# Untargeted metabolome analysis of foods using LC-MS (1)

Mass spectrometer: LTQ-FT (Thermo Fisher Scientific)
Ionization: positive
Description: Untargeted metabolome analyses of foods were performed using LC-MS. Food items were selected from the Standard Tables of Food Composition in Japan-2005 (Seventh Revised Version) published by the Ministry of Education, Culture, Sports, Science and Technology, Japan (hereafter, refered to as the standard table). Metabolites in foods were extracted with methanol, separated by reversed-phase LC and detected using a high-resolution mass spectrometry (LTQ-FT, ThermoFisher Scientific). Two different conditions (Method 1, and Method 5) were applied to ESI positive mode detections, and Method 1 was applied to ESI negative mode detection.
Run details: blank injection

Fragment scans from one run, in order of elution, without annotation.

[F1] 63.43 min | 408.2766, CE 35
m/z 155.113 / 0.10 | 169.027 / 0.05 | 195.235 / 0.22 | 203.096 / 0.12 | 215.085 / 0.17 | 227.074 / 0.24 | 242.239 / 0.09 | 245.101 / 0.15 | 251.743 / 0.06 | 293.046 / 0.07 | 296.077 / 0.06 | 302.217 / 0.17 | 307.169 / 0.10 | 315.168 / 0.07 | 323.382 / 0.25 | 341.776 / 0.06 | 359.738 / 0.07 | 362.095 / 0.09 | 363.357 / 0.29 | 366.869 / 0.30 | 372.702 / 0.39 | 373.364 / 0.15 | 378.939 / 0.10 | 380.331 / 0.19 | 389.856 / 0.71 | 390.675 / 0.28 | 391.340 / 1.00 | 398.717 / 0.08.

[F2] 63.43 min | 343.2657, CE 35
m/z 308.210 / 0.03 | 324.656 / 0.07 | 325.275 / 1.00.

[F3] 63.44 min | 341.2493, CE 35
m/z 108.963 / 0.03 | 121.031 / 0.04 | 135.079 / 0.04 | 247.172 / 0.05 | 295.218 / 0.07 | 305.238 / 0.04 | 308.954 / 0.04 | 323.248 / 1.00 | 324.251 / 0.06.

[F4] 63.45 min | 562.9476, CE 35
m/z 211.048 / 0.06 | 380.066 / 0.04 | 429.703 / 0.59 | 448.438 / 1.00 | 476.101 / 0.31 | 498.991 / 0.11 | 502.243 / 0.23 | 525.235 / 0.16 | 535.391 / 0.42 | 544.684 / 0.59.

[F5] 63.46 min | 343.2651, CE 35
m/z 297.233 / 0.03 | 325.247 / 1.00.

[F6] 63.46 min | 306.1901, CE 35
m/z 120.055 / 0.30 | 125.065 / 0.13 | 155.902 / 0.35 | 199.115 / 0.24 | 221.192 / 0.23 | 253.099 / 0.25 | 274.956 / 0.15 | 288.241 / 1.00 | 289.164 / 0.40.

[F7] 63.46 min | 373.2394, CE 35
m/z 122.859 / 0.07 | 182.154 / 0.04 | 201.907 / 0.06 | 209.002 / 0.08 | 257.068 / 0.07 | 265.328 / 0.03 | 311.113 / 0.07 | 324.054 / 0.05 | 326.064 / 0.04 | 327.296 / 0.26 | 329.298 / 0.04 | 342.073 / 0.04 | 355.236 / 1.00.

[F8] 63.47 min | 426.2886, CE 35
m/z 172.153 / 0.08 | 209.258 / 0.13 | 212.089 / 0.05 | 369.009 / 0.20 | 395.164 / 0.13 | 408.271 / 1.00 | 409.149 / 0.23.

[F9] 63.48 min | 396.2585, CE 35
m/z 192.069 / 0.16 | 239.146 / 0.23 | 291.183 / 0.39 | 307.227 / 0.35 | 336.982 / 0.11 | 338.310 / 0.06 | 378.921 / 1.00.

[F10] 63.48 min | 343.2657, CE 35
m/z 302.291 / 0.03 | 307.320 / 0.06 | 325.287 / 1.00.

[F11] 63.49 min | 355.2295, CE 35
m/z 198.964 / 0.04 | 261.301 / 0.05 | 297.100 / 0.03 | 313.858 / 0.52 | 314.823 / 0.04 | 317.164 / 0.06 | 331.220 / 0.03 | 337.196 / 1.00.

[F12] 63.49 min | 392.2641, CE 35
m/z 145.080 / 0.26 | 149.026 / 0.49 | 153.077 / 0.46 | 160.954 / 0.30 | 168.139 / 0.61 | 179.022 / 0.41 | 199.135 / 0.22 | 258.880 / 0.10 | 260.780 / 0.50 | 279.969 / 1.00 | 306.167 / 0.21 | 308.277 / 0.54 | 316.286 / 0.45 | 320.362 / 0.09 | 325.078 / 0.38 | 334.161 / 0.47 | 339.176 / 0.12 | 343.261 / 0.88 | 357.227 / 0.68 | 374.269 / 0.47.

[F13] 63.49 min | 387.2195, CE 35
m/z 200.931 / 0.09 | 221.213 / 0.04 | 223.195 / 0.09 | 225.227 / 0.10 | 239.220 / 0.04 | 244.173 / 0.04 | 253.313 / 0.07 | 267.088 / 0.05 | 277.219 / 0.08 | 299.097 / 0.12 | 338.886 / 0.08 | 345.945 / 0.20 | 351.321 / 0.17 | 356.347 / 0.07 | 367.069 / 0.05 | 368.651 / 0.13 | 369.324 / 1.00.

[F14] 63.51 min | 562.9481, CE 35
m/z 206.110 / 0.18 | 328.009 / 0.46 | 474.090 / 0.35 | 495.860 / 0.16 | 516.123 / 0.78 | 521.076 / 0.26 | 527.060 / 0.29 | 545.332 / 1.00.

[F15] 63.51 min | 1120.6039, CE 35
m/z 561.400 / 1.00.

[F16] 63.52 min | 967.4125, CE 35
m/z 729.548 / 0.28 | 770.595 / 0.15 | 926.989 / 0.25 | 934.899 / 0.39 | 938.319 / 0.42 | 949.949 / 1.00.

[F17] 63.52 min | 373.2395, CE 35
m/z 221.267 / 0.31 | 279.187 / 0.98 | 297.024 / 0.36 | 302.934 / 0.16 | 337.400 / 1.00 | 338.410 / 0.20.

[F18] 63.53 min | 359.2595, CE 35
m/z 323.274 / 0.18 | 341.168 / 1.00.

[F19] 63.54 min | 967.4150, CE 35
m/z 362.309 / 0.41 | 768.818 / 0.12 | 794.887 / 0.63 | 801.803 / 0.34 | 803.157 / 0.38 | 816.171 / 0.46 | 899.513 / 0.22 | 949.606 / 0.48 | 958.775 / 1.00.

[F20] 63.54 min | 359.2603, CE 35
m/z 198.934 / 0.03 | 247.058 / 0.09 | 253.301 / 0.08 | 262.985 / 0.05 | 296.798 / 0.05 | 310.271 / 0.04 | 313.134 / 0.04 | 317.768 / 0.04 | 323.199 / 0.10 | 341.201 / 1.00 | 342.183 / 0.09.

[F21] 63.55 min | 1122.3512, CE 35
m/z 535.077 / 0.10 | 583.184 / 0.18 | 612.155 / 0.09 | 746.000 / 0.35 | 766.274 / 0.08 | 877.961 / 0.39 | 890.198 / 0.23 | 890.948 / 0.07 | 990.053 / 1.00 | 991.009 / 0.38 | 1029.964 / 0.10 | 1103.552 / 0.13.

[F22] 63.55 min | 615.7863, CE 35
m/z 281.319 / 0.19 | 286.754 / 0.28 | 317.285 / 0.18 | 390.916 / 0.13 | 422.400 / 0.14 | 436.361 / 0.30 | 437.283 / 0.25 | 471.250 / 0.15 | 484.993 / 0.19 | 517.220 / 0.32 | 522.876 / 0.07 | 534.276 / 0.10 | 534.954 / 0.32 | 542.170 / 1.00 | 552.052 / 0.18 | 564.235 / 0.36 | 569.054 / 0.14 | 571.185 / 0.61 | 574.412 / 0.38 | 596.989 / 0.93 | 599.004 / 0.27.

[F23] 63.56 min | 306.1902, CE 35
m/z 98.889 / 0.03 | 103.007 / 0.06 | 149.049 / 0.04 | 159.058 / 0.08 | 196.028 / 0.07 | 201.072 / 0.05 | 233.278 / 0.09 | 235.147 / 0.37 | 243.135 / 0.10 | 245.857 / 0.09 | 262.231 / 0.08 | 264.863 / 0.24 | 270.264 / 0.30 | 271.324 / 0.11 | 275.185 / 0.13 | 288.232 / 0.85 | 289.067 / 1.00.

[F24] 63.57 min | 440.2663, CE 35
m/z 192.776 / 0.43 | 203.093 / 0.20 | 241.129 / 0.41 | 277.020 / 0.21 | 318.182 / 0.36 | 359.140 / 0.60 | 387.088 / 0.47 | 396.116 / 0.13 | 397.669 / 0.39 | 402.366 / 0.12 | 405.049 / 0.05 | 421.887 / 0.71 | 422.667 / 1.00.

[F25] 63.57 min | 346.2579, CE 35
m/z 111.145 / 0.09 | 155.076 / 0.23 | 162.850 / 0.12 | 167.111 / 0.24 | 173.178 / 0.11 | 176.122 / 0.08 | 181.070 / 0.39 | 183.172 / 0.11 | 185.173 / 0.05 | 186.981 / 0.11 | 207.112 / 0.15 | 211.186 / 0.23 | 232.848 / 0.11 | 267.107 / 0.30 | 275.066 / 0.46 | 283.127 / 0.15 | 285.973 / 0.14 | 287.889 / 0.10 | 289.234 / 0.28 | 293.323 / 0.19 | 295.017 / 0.29 | 297.166 / 0.21 | 300.039 / 0.08 | 301.079 / 0.06 | 311.168 / 0.37 | 315.022 / 0.20 | 328.019 / 0.25 | 329.137 / 1.00.

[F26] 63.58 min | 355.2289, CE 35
m/z 261.266 / 0.06 | 313.873 / 0.85 | 331.733 / 0.13 | 335.971 / 0.03 | 336.762 / 0.14 | 337.389 / 1.00.

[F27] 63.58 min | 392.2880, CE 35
m/z 124.958 / 0.13 | 127.051 / 0.17 | 142.921 / 0.14 | 148.972 / 0.90 | 150.101 / 0.70 | 154.980 / 0.33 | 166.987 / 0.57 | 168.967 / 0.13 | 171.083 / 0.14 | 175.149 / 0.14 | 205.145 / 0.11 | 252.139 / 0.11 | 261.222 / 0.25 | 261.891 / 0.50 | 279.103 / 0.99 | 280.300 / 0.43 | 283.921 / 0.17 | 292.131 / 0.39 | 307.208 / 0.37 | 318.292 / 0.30 | 329.059 / 0.17 | 343.333 / 0.34 | 351.129 / 0.21 | 356.787 / 0.54 | 360.846 / 0.18 | 375.334 / 1.00 | 382.705 / 0.22 | 383.926 / 0.24.

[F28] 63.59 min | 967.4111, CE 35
m/z 758.732 / 0.16 | 909.827 / 0.25 | 929.930 / 1.00 | 945.145 / 0.35.

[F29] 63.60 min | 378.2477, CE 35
m/z 123.048 / 0.10 | 134.879 / 0.15 | 137.063 / 0.24 | 139.105 / 0.07 | 144.895 / 0.19 | 150.950 / 0.09 | 154.961 / 0.07 | 169.169 / 0.16 | 175.206 / 0.10 | 179.021 / 0.10 | 181.120 / 0.15 | 185.105 / 0.07 | 188.857 / 0.10 | 200.921 / 0.08 | 241.079 / 0.13 | 273.288 / 0.17 | 289.105 / 0.40 | 304.077 / 0.10 | 312.173 / 0.07 | 319.119 / 0.20 | 328.778 / 0.10 | 334.792 / 0.22 | 342.065 / 0.35 | 342.881 / 1.00 | 347.136 / 0.09 | 360.090 / 0.65 | 361.010 / 0.57 | 369.045 / 0.28.

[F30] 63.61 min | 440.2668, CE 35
m/z 126.906 / 0.18 | 187.144 / 0.06 | 198.990 / 0.09 | 204.172 / 0.13 | 207.190 / 0.07 | 217.202 / 0.12 | 227.230 / 0.09 | 237.051 / 0.08 | 247.222 / 0.20 | 258.755 / 0.03 | 269.243 / 0.09 | 307.240 / 0.05 | 341.362 / 0.04 | 343.064 / 0.14 | 347.232 / 0.05 | 366.179 / 0.64 | 367.242 / 0.08 | 369.401 / 0.04 | 371.155 / 0.15 | 383.236 / 0.15 | 386.945 / 0.25 | 399.064 / 0.03 | 404.718 / 0.55 | 421.748 / 1.00 | 422.490 / 0.24 | 423.108 / 0.07.
